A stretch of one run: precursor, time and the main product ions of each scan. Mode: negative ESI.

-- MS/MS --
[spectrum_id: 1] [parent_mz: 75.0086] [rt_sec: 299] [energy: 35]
#m/e;I
56.463;141
56.512;127
57.394;136
58.042;114
68.026;123
72.100;146
75.009;1000

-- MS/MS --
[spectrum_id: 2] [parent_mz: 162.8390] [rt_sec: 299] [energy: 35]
#m/e;I
50.754;174
54.116;205
61.150;198
61.566;214
61.988;340
65.623;181
66.492;179
70.830;205
84.560;163
89.168;177
106.258;206
118.992;240
162.839;1000

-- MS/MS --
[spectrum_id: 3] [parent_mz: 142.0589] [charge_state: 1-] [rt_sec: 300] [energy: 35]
#m/e;I
50.948;922
66.885;879
86.037;1000
115.064;966

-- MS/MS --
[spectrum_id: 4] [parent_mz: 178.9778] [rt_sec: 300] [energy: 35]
#m/e;I
53.967;163
90.998;1000
99.079;198
122.959;204
134.988;951
167.101;145

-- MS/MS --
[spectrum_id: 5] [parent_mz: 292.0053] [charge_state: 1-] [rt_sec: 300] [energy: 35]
#m/e;I
61.988;1000
81.953;265
134.984;219
163.037;636
207.027;350
263.874;246

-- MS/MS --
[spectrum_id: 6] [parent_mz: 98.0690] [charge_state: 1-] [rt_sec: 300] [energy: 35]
#m/e;I
54.107;737
61.257;920
66.200;759
76.363;1000
77.897;752
95.395;854

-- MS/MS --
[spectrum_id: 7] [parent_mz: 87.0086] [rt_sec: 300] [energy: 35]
#m/e;I
55.556;1000
75.146;853
78.911;846
79.251;893

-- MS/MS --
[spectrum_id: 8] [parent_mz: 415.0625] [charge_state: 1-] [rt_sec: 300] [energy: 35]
#m/e;I
64.006;720
100.076;766
149.988;945
150.002;1000
155.028;759
207.027;856
215.048;772
316.147;694

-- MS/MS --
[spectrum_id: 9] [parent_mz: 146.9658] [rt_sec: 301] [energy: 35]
#m/e;I
61.988;1000

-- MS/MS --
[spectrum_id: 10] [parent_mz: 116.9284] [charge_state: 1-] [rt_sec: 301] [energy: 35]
#m/e;I
73.029;167
94.083;37
99.926;1000
116.928;849

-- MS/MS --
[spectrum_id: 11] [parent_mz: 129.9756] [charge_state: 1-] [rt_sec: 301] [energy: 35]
#m/e;I
61.988;1000

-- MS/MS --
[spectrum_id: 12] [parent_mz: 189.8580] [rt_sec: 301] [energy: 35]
#m/e;I
61.988;673
75.044;109
101.951;195
137.104;124
143.865;1000
161.875;243

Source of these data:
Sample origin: Vibrio cholerae
Acquired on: Thermo Fusion Orbitrap
Material: bacterial cells
Method: rp neg
Strain: N16961 background
Sample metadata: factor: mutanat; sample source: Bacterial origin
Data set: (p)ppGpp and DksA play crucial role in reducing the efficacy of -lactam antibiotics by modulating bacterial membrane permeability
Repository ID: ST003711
